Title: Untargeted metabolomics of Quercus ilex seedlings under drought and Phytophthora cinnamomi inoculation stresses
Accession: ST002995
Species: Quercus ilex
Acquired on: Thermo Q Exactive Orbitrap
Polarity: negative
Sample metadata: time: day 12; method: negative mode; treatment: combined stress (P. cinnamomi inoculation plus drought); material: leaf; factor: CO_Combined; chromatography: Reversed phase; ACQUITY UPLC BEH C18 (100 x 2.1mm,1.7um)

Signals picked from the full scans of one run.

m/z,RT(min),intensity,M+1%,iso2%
373.0984,0.48,3.4e6,-,-
260.9802,0.48,3.2e6,-,-
394.1035,0.48,3.1e6,-,-
413.1107,0.48,2.6e6,-,-
285.0093,0.48,2.5e6,-,-
289.9052,0.48,2.0e6,-,-
253.9287,0.48,1.7e6,-,-
279.0480,0.48,1.6e6,-,-
155.0021,0.48,1.5e6,-,-
585.1419,0.48,1.4e6,-,-
164.0436,0.48,1.3e6,-,-
291.9021,0.48,1.2e6,-,-
241.0288,0.48,1.2e6,-,-
213.5519,0.48,1.0e6,-,-
198.0077,0.48,9.2e5,-,-
197.0222,0.49,6.7e6,-,-
425.1105,0.49,6.3e6,-,-
366.1084,0.49,6.3e6,-,-
226.0569,0.49,5.5e6,-,-
263.0171,0.49,5.3e6,-,-
259.0128,0.49,4.8e6,-,-
187.0366,0.49,4.6e6,-,-
396.0831,0.49,3.8e6,-,-
488.1618,0.49,3.4e6,-,-
337.0441,0.49,3.3e6,-,-
243.0177,0.49,2.6e6,-,-
293.0184,0.49,2.3e6,-,-
164.0394,0.49,2.2e6,-,-
427.0895,0.49,2.2e6,-,-
305.0278,0.49,2.1e6,-,-
97.9594,0.49,1.8e6,-,-
216.5358,0.49,1.8e6,-,-
213.5452,0.49,1.8e6,-,-
233.0432,0.49,1.7e6,-,-
687.2114,0.49,1.5e6,-,-
305.9179,0.49,1.3e6,-,-
293.0278,0.49,1.1e6,-,-
164.7468,0.49,1.0e6,-,-
539.1381,0.49,7.5e6,30,31
404.1039,0.49,6.5e6,-,-
